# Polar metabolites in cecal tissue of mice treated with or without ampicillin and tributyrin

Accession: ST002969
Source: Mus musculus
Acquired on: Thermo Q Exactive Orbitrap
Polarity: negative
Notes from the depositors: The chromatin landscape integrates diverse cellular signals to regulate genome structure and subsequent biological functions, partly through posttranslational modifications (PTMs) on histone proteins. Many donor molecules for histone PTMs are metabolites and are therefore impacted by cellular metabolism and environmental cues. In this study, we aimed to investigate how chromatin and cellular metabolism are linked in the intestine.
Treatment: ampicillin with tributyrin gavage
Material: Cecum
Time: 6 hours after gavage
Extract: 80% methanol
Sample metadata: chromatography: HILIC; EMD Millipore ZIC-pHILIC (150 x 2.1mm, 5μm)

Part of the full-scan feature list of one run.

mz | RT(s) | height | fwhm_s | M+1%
131.036 | 569 | 2.2e5 | 6 | -
130.041 | 569 | 1.6e5 | 8 | -
148.052 | 569 | 1.6e5 | 17 | -
133.052 | 569 | 1.6e5 | 6 | -
297.614 | 569 | 1.4e5 | 19 | 32
93.010 | 569 | 1.4e5 | 6 | -
189.078 | 569 | 8.6e4 | 8 | -
164.047 | 569 | 6.6e4 | 9 | -
146.072 | 569 | 6.3e4 | 8 | -
309.113 | 569 | 5.9e4 | 21 | -
172.063 | 569 | 5.9e4 | 8 | -
97.041 | 569 | 5.7e4 | 11 | -
115.015 | 569 | 5.7e4 | 6 | -
134.072 | 569 | 5.7e4 | 8 | -
144.057 | 569 | 5.5e4 | 23 | -
162.067 | 569 | 5.3e4 | 23 | -
67.030 | 569 | 4.8e4 | 15 | -
146.036 | 569 | 4.6e4 | 8 | -
213.089 | 569 | 4.2e4 | 6 | -
191.057 | 569 | 4.1e4 | 9 | -
189.004 | 569 | 4.0e4 | 38 | -
575.272 | 569 | 1.8e5 | 34 | 62
552.269 | 569 | 1.3e5 | 30 | 55
491.267 | 569 | 1.1e5 | 26 | 30
514.283 | 571 | 1.7e5 | 23 | 30
632.198 | 571 | 7.7e4 | 17 | 30
500.658 | 571 | 6.5e4 | 23 | 40
61.008 | 573 | 1.0e5 | 11 | -
616.224 | 573 | 1.5e5 | 19 | 30
62.004 | 575 | 1.0e5 | 15 | -
156.963 | 575 | 7.2e4 | 30 | -
595.131 | 575 | 2.2e5 | 53 | 30
467.087 | 575 | 5.9e4 | 21 | 24
62.992 | 577 | 7.9e4 | 44 | -
487.650 | 577 | 9.2e4 | 23 | 39
268.070 | 578 | 8.6e4 | 13 | -
352.051 | 578 | 4.5e4 | 19 | -
335.061 | 578 | 4.2e4 | 15 | -
535.155 | 579 | 3.9e5 | 13 | 23
598.151 | 579 | 1.4e5 | 15 | 24
478.162 | 579 | 8.9e4 | 21 | 25
543.140 | 579 | 7.6e4 | 15 | 25
557.137 | 579 | 7.1e4 | 15 | 25
330.069 | 580 | 3.4e5 | 17 | 13
486.642 | 581 | 4.6e4 | 23 | 41
440.150 | 581 | 3.9e4 | 24 | -
145.052 | 582 | 3.2e5 | 27 | -
72.996 | 582 | 2.4e5 | 21 | -
131.036 | 582 | 1.4e5 | 8 | -
61.972 | 582 | 1.3e5 | 40 | -
136.052 | 582 | 1.3e5 | 30 | -
130.041 | 582 | 1.2e5 | 8 | -
105.046 | 582 | 5.6e4 | 15 | -
127.015 | 582 | 4.9e4 | 47 | -
481.208 | 583 | 7.3e4 | 21 | 29
266.089 | 584 | 2.4e5 | 17 | -
118.041 | 584 | 9.2e4 | 28 | -
102.020 | 584 | 5.1e4 | 59 | -
134.072 | 584 | 4.8e4 | 19 | -
146.072 | 584 | 4.2e4 | 11 | -
123.020 | 584 | 4.2e4 | 21 | -
63.993 | 586 | 3.8e5 | 40 | -
255.019 | 586 | 1.0e5 | 47 | -
133.051 | 586 | 6.9e4 | 21 | -
261.109 | 586 | 6.8e4 | 19 | -
61.925 | 586 | 5.0e4 | 8 | -
253.119 | 586 | 4.9e4 | 13 | -
577.121 | 586 | 1.1e5 | 28 | 28
62.004 | 590 | 1.3e5 | 21 | -
253.031 | 590 | 1.1e5 | 42 | -
61.008 | 590 | 1.0e5 | 21 | -
131.036 | 590 | 8.3e4 | 10 | -
61.973 | 590 | 6.5e4 | 10 | -
149.047 | 590 | 4.7e4 | 8 | -
136.040 | 590 | 4.2e4 | 21 | -
128.035 | 592 | 2.9e5 | 184 | -
62.985 | 592 | 1.9e5 | 40 | -
190.072 | 592 | 1.2e5 | 17 | -
350.121 | 592 | 9.4e4 | 11 | -
489.104 | 592 | 4.8e4 | 25 | 24
163.062 | 594 | 1.0e5 | 27 | -
196.029 | 594 | 9.4e4 | 21 | -
162.940 | 594 | 8.1e4 | 27 | -
492.079 | 594 | 2.9e5 | 15 | 23
446.116 | 594 | 2.5e5 | 15 | 19
596.091 | 594 | 4.2e4 | 19 | 33
429.083 | 595 | 1.2e5 | 19 | 34
116.035 | 595 | 7.8e4 | 23 | -
178.018 | 597 | 2.5e5 | 25 | -
209.067 | 597 | 1.5e5 | 21 | -
209.030 | 597 | 4.0e4 | 17 | -
126.905 | 599 | 1.8e5 | 51 | -
62.004 | 599 | 1.0e5 | 11 | -
65.998 | 601 | 1.5e5 | 27 | -
131.036 | 601 | 1.4e5 | 8 | -
91.030 | 601 | 1.4e5 | 19 | -
130.041 | 601 | 1.3e5 | 15 | -
159.068 | 601 | 1.1e5 | 8 | -
133.052 | 601 | 1.0e5 | 8 | -
205.979 | 601 | 8.2e4 | 21 | -
186.078 | 601 | 7.7e4 | 10 | -
137.036 | 601 | 5.8e4 | 42 | -
279.233 | 601 | 4.4e4 | 25 | -
144.057 | 601 | 4.2e4 | 13 | -
88.997 | 603 | 1.7e5 | 10 | -
283.078 | 603 | 1.5e5 | 32 | -
213.012 | 603 | 1.3e5 | 19 | -
181.051 | 603 | 1.2e5 | 23 | -
125.024 | 603 | 4.1e4 | 29 | -
285.094 | 605 | 2.2e5 | 19 | -
89.052 | 605 | 2.1e5 | 11 | -
277.074 | 605 | 7.8e4 | 15 | -
206.049 | 605 | 5.6e4 | 17 | -
648.803 | 605 | 8.0e4 | 38 | -
338.197 | 607 | 4.1e4 | 13 | -
461.208 | 607 | 5.2e4 | 36 | -
72.997 | 609 | 3.8e5 | 17 | -
88.997 | 609 | 2.8e5 | 13 | -
320.116 | 609 | 4.7e4 | 11 | -
281.248 | 609 | 4.5e4 | 17 | -
89.053 | 611 | 1.7e5 | 8 | -
222.098 | 611 | 1.2e5 | 17 | -
74.025 | 611 | 1.0e5 | 29 | -
289.037 | 611 | 8.1e4 | 15 | -
88.970 | 611 | 5.9e4 | 23 | -
171.103 | 611 | 5.3e4 | 10 | -
648.301 | 611 | 1.2e5 | 40 | 29
130.051 | 613 | 1.8e5 | 29 | -
116.929 | 613 | 4.9e4 | 10 | -
625.298 | 613 | 5.8e4 | 38 | 63
89.079 | 615 | 5.8e4 | 25 | -
145.052 | 616 | 1.9e5 | 13 | -
65.014 | 616 | 1.5e5 | 6 | -
115.021 | 616 | 1.5e5 | 21 | -
65.998 | 616 | 1.5e5 | 6 | -
66.010 | 616 | 1.4e5 | 6 | -
126.031 | 616 | 1.2e5 | 53 | -
131.036 | 616 | 1.1e5 | 11 | -
134.036 | 616 | 9.7e4 | 11 | -
150.067 | 616 | 8.7e4 | 11 | -
157.052 | 616 | 8.0e4 | 13 | -
163.062 | 616 | 7.3e4 | 11 | -
123.056 | 616 | 7.2e4 | 44 | -
148.052 | 616 | 6.8e4 | 10 | -
171.067 | 616 | 6.1e4 | 13 | -
159.068 | 616 | 6.0e4 | 10 | -
98.036 | 616 | 5.6e4 | 8 | -
499.219 | 617 | 9.0e4 | 21 | 53
89.052 | 618 | 2.6e5 | 11 | -
288.084 | 618 | 1.4e5 | 15 | -
96.970 | 618 | 1.4e5 | 204 | -
107.045 | 618 | 8.8e4 | 13 | -
266.089 | 618 | 4.7e4 | 17 | -
88.998 | 620 | 2.0e5 | 10 | -
199.072 | 620 | 1.7e5 | 17 | -
292.140 | 620 | 1.3e5 | 29 | -
151.061 | 620 | 8.8e4 | 15 | -
165.078 | 622 | 2.6e5 | 133 | -
121.052 | 622 | 1.2e5 | 11 | -
136.052 | 622 | 1.0e5 | 13 | -
108.020 | 622 | 9.3e4 | 10 | -
118.041 | 622 | 8.3e4 | 11 | -
122.036 | 622 | 7.5e4 | 13 | -
130.041 | 622 | 6.6e4 | 11 | -
90.010 | 622 | 6.6e4 | 6 | -
186.078 | 622 | 6.0e4 | 11 | -
133.051 | 622 | 5.6e4 | 11 | -
138.067 | 622 | 4.9e4 | 11 | -
444.181 | 623 | 5.5e4 | 19 | 19
147.030 | 624 | 3.9e5 | 21 | -
68.014 | 624 | 1.6e5 | 8 | -
60.977 | 624 | 8.3e4 | 33 | -
202.109 | 624 | 7.9e4 | 29 | -
96.009 | 624 | 5.7e4 | 106 | -
135.031 | 624 | 4.7e4 | 10 | -
469.123 | 624 | 2.3e5 | 21 | 21
633.296 | 624 | 1.9e5 | 31 | 66
637.142 | 624 | 1.6e5 | 23 | 31
73.030 | 626 | 1.2e5 | 38 | -
61.008 | 626 | 6.7e4 | 8 | -
170.997 | 626 | 5.6e4 | 38 | -
135.971 | 626 | 5.3e4 | 42 | -
88.916 | 626 | 4.9e4 | 13 | -
656.299 | 626 | 4.1e5 | 27 | 66
492.186 | 626 | 2.7e5 | 13 | 20
469.208 | 626 | 6.3e4 | 17 | 26
391.065 | 628 | 2.7e5 | 13 | 16
150.040 | 628 | 2.1e5 | 17 | -
57.034 | 628 | 1.5e5 | 34 | -
177.077 | 628 | 1.0e5 | 19 | -
114.936 | 628 | 8.1e4 | 55 | -
420.128 | 628 | 6.6e4 | 13 | -
149.994 | 628 | 4.2e4 | 15 | -
154.051 | 628 | 4.2e4 | 23 | -
443.108 | 628 | 2.8e5 | 11 | 16
78.959 | 630 | 1.2e5 | 13 | -
100.041 | 630 | 1.0e5 | 21 | -
125.001 | 630 | 5.2e4 | 15 | -
225.113 | 630 | 4.7e4 | 13 | -
373.054 | 630 | 4.3e4 | 11 | -
217.036 | 632 | 2.6e5 | 17 | -
157.052 | 632 | 7.4e4 | 31 | -
271.070 | 632 | 6.8e4 | 17 | -
61.008 | 632 | 6.6e4 | 8 | -
294.993 | 632 | 5.6e4 | 23 | -
147.068 | 632 | 5.6e4 | 29 | -
250.039 | 632 | 4.1e4 | 23 | -
643.238 | 632 | 1.0e5 | 13 | 32
445.129 | 632 | 4.1e4 | 13 | 21
351.071 | 634 | 1.6e5 | 11 | -
209.030 | 634 | 7.5e4 | 46 | -
321.091 | 634 | 6.8e4 | 19 | -
191.002 | 634 | 5.7e4 | 15 | -
175.025 | 634 | 4.1e4 | 21 | -
153.030 | 635 | 6.1e4 | 21 | -
247.014 | 635 | 5.1e4 | 13 | -
251.059 | 635 | 4.7e4 | 15 | -
565.121 | 636 | 1.8e5 | 52 | 28
66.010 | 637 | 1.2e5 | 12 | -
65.998 | 637 | 1.0e5 | 25 | -
131.036 | 637 | 7.2e4 | 23 | -
152.023 | 639 | 1.4e5 | 19 | -
237.062 | 639 | 4.8e4 | 40 | -
112.052 | 641 | 2.1e5 | 56 | -
235.082 | 641 | 1.1e5 | 17 | 14
217.083 | 641 | 1.1e5 | 17 | -
103.999 | 643 | 1.1e5 | 96 | -
61.008 | 643 | 6.9e4 | 21 | -
150.067 | 643 | 5.7e4 | 27 | -
325.042 | 643 | 5.3e4 | 12 | -
128.072 | 643 | 4.1e4 | 31 | -
88.988 | 643 | 4.0e4 | 52 | -
565.214 | 644 | 1.5e5 | 19 | 26
607.132 | 644 | 9.1e4 | 23 | 30
145.052 | 645 | 2.3e5 | 23 | -
148.052 | 645 | 7.1e4 | 19 | -
93.010 | 645 | 4.4e4 | 14 | -
113.036 | 645 | 4.3e4 | 29 | -
105.046 | 645 | 3.9e4 | 21 | -
172.062 | 647 | 6.3e4 | 31 | -
302.026 | 647 | 4.3e4 | 17 | -
585.056 | 647 | 6.1e4 | 17 | 26
116.929 | 649 | 5.1e4 | 40 | -
143.071 | 649 | 4.2e4 | 100 | -
131.036 | 651 | 4.4e4 | 8 | -
72.998 | 655 | 1.1e5 | 10 | -
226.996 | 655 | 5.0e4 | 40 | -
535.110 | 655 | 8.7e4 | 14 | 30
256.086 | 657 | 3.0e5 | 222 | -
229.083 | 657 | 1.7e5 | 14 | 11
84.991 | 657 | 1.3e5 | 119 | -
274.112 | 657 | 6.2e4 | 19 | -
162.023 | 657 | 5.7e4 | 15 | -
98.036 | 657 | 4.7e4 | 62 | -
60.978 | 657 | 4.3e4 | 6 | -
553.193 | 657 | 6.8e4 | 15 | 28
328.045 | 659 | 1.0e5 | 25 | -
158.046 | 659 | 4.4e4 | 14 | -
311.116 | 661 | 1.9e5 | 13 | 14
310.119 | 661 | 5.3e4 | 12 | -
197.067 | 664 | 3.0e5 | 19 | 7
169.098 | 664 | 2.6e5 | 17 | 9
266.124 | 664 | 7.9e4 | 8 | -
178.072 | 664 | 6.4e4 | 12 | -
141.067 | 664 | 5.0e4 | 11 | -
220.083 | 664 | 4.7e4 | 19 | -
309.100 | 664 | 4.4e4 | 13 | -
186.078 | 664 | 4.0e4 | 11 | -
473.109 | 665 | 4.3e4 | 23 | 28
122.086 | 666 | 2.1e5 | 17 | -
190.036 | 666 | 1.8e5 | 64 | -
120.070 | 666 | 1.8e5 | 11 | -
149.045 | 666 | 1.7e5 | 25 | -
201.124 | 666 | 1.1e5 | 13 | -
263.161 | 666 | 8.9e4 | 8 | -
288.073 | 666 | 4.9e4 | 8 | -
149.994 | 666 | 4.2e4 | 23 | -
116.035 | 668 | 3.1e5 | 19 | 5
281.108 | 668 | 2.1e5 | 10 | 12
263.097 | 668 | 1.5e5 | 10 | -
126.031 | 668 | 1.4e5 | 31 | -
59.014 | 668 | 1.3e5 | 10 | -
74.025 | 668 | 9.6e4 | 19 | -
114.936 | 668 | 7.2e4 | 31 | -
195.051 | 668 | 4.3e4 | 33 | -
166.018 | 670 | 1.0e5 | 23 | -
204.088 | 670 | 7.2e4 | 19 | -
353.126 | 670 | 5.2e4 | 13 | -
135.030 | 670 | 4.0e4 | 25 | -
360.127 | 672 | 8.7e4 | 10 | -
159.030 | 672 | 8.2e4 | 23 | -
129.007 | 674 | 9.9e4 | 29 | -
163.025 | 674 | 8.7e4 | 21 | -
124.040 | 674 | 5.1e4 | 123 | -
247.094 | 676 | 1.2e5 | 13 | -
239.067 | 676 | 7.8e4 | 15 | -
85.004 | 676 | 7.6e4 | 31 | -
170.021 | 678 | 2.1e5 | 46 | -
72.998 | 678 | 1.1e5 | 21 | -
320.037 | 678 | 9.8e4 | 15 | -
130.014 | 678 | 7.7e4 | 52 | -
184.073 | 678 | 6.0e4 | 13 | -
350.072 | 678 | 4.9e4 | 14 | -
229.048 | 678 | 3.9e4 | 12 | -
791.387 | 678 | 6.5e4 | 21 | 46
577.120 | 678 | 4.1e4 | 17 | 28
112.988 | 680 | 1.7e5 | 54 | -
395.136 | 680 | 9.5e4 | 13 | -
114.936 | 680 | 7.4e4 | 12 | -
162.077 | 680 | 6.7e4 | 17 | -
170.997 | 680 | 4.6e4 | 17 | -
279.010 | 680 | 4.3e4 | 13 | -
228.994 | 680 | 4.3e4 | 14 | -
164.065 | 680 | 4.1e4 | 21 | -
125.024 | 680 | 4.0e4 | 73 | -
253.093 | 680 | 3.9e4 | 14 | -
565.177 | 680 | 4.5e4 | 12 | 29
125.036 | 682 | 2.0e5 | 787 | -
140.986 | 682 | 2.0e5 | 19 | -
240.081 | 682 | 1.7e5 | 17 | -
119.035 | 682 | 1.7e5 | 37 | -
196.073 | 682 | 1.3e5 | 17 | -
226.996 | 682 | 1.3e5 | 15 | -
349.002 | 682 | 1.0e5 | 14 | 15
376.118 | 682 | 7.9e4 | 14 | 29
195.998 | 682 | 6.4e4 | 23 | -
310.097 | 682 | 5.8e4 | 21 | -
225.008 | 682 | 4.8e4 | 12 | -
189.004 | 682 | 3.9e4 | 19 | -
116.929 | 684 | 6.2e4 | 27 | -
349.125 | 684 | 5.0e4 | 19 | -
125.900 | 684 | 3.9e4 | 17 | -
535.110 | 684 | 7.5e4 | 21 | 26
217.083 | 686 | 1.1e5 | 19 | -
220.018 | 686 | 4.8e4 | 126 | -
381.121 | 687 | 9.3e4 | 14 | -
232.083 | 687 | 4.7e4 | 29 | -
174.013 | 687 | 4.1e4 | 42 | -
176.056 | 689 | 7.7e4 | 27 | -
185.093 | 689 | 5.0e4 | 21 | -
135.031 | 689 | 4.3e4 | 8 | -
142.999 | 691 | 3.6e5 | 40 | -
320.062 | 691 | 3.2e5 | 15 | 13
84.009 | 691 | 1.7e5 | 203 | -
196.023 | 691 | 1.6e5 | 15 | 8
319.078 | 691 | 4.5e4 | 13 | -
473.118 | 692 | 2.0e5 | 17 | 21
302.052 | 693 | 2.6e5 | 17 | 15
134.049 | 693 | 1.8e5 | 10 | -
129.032 | 693 | 4.9e4 | 15 | -
137.024 | 693 | 4.9e4 | 100 | -
121.052 | 693 | 4.1e4 | 15 | -
100.004 | 695 | 8.4e4 | 190 | -
59.025 | 695 | 4.5e4 | 15 | -
135.031 | 695 | 4.0e4 | 10 | -
113.024 | 697 | 3.8e5 | 25 | -
131.010 | 697 | 1.2e5 | 15 | -
125.900 | 697 | 4.0e4 | 17 | -
59.014 | 699 | 3.5e5 | 29 | -
143.035 | 699 | 1.9e5 | 21 | -
366.109 | 699 | 1.7e5 | 15 | -
128.960 | 699 | 1.7e5 | 31 | -
144.067 | 699 | 6.2e4 | 188 | -
308.074 | 699 | 3.9e4 | 21 | -
131.035 | 701 | 1.6e5 | 27 | -
72.998 | 701 | 1.1e5 | 13 | -
278.124 | 701 | 7.4e4 | 21 | -
242.052 | 701 | 6.1e4 | 19 | -
158.082 | 701 | 5.1e4 | 136 | -
187.072 | 703 | 1.2e5 | 19 | -
241.083 | 703 | 8.6e4 | 176 | -
187.109 | 703 | 6.6e4 | 17 | -
133.051 | 703 | 6.1e4 | 27 | -
159.077 | 703 | 6.1e4 | 13 | -
215.033 | 703 | 5.8e4 | 23 | -
175.025 | 703 | 4.8e4 | 25 | -
126.031 | 705 | 1.8e5 | 35 | -
159.979 | 705 | 9.0e4 | 19 | -
114.020 | 705 | 8.2e4 | 44 | -
160.062 | 705 | 4.8e4 | 19 | -
84.046 | 705 | 4.5e4 | 40 | -
135.031 | 705 | 4.4e4 | 10 | -
112.015 | 705 | 4.3e4 | 44 | -
122.025 | 707 | 2.5e5 | 201 | -
74.025 | 707 | 1.3e5 | 17 | -
308.116 | 707 | 1.2e5 | 10 | -
130.984 | 707 | 1.0e5 | 17 | -
125.024 | 707 | 6.5e4 | 31 | -
114.989 | 707 | 6.0e4 | 23 | -
112.999 | 707 | 5.6e4 | 104 | -
118.966 | 707 | 5.3e4 | 52 | -
288.936 | 707 | 4.4e4 | 12 | -
189.088 | 707 | 4.3e4 | 15 | -
144.030 | 709 | 2.9e5 | 13 | -
126.020 | 709 | 1.9e5 | 13 | -
146.961 | 709 | 1.7e5 | 27 | -
130.051 | 709 | 1.6e5 | 54 | -
254.015 | 709 | 1.6e5 | 21 | -
127.015 | 709 | 1.1e5 | 209 | -
160.976 | 709 | 9.1e4 | 21 | -
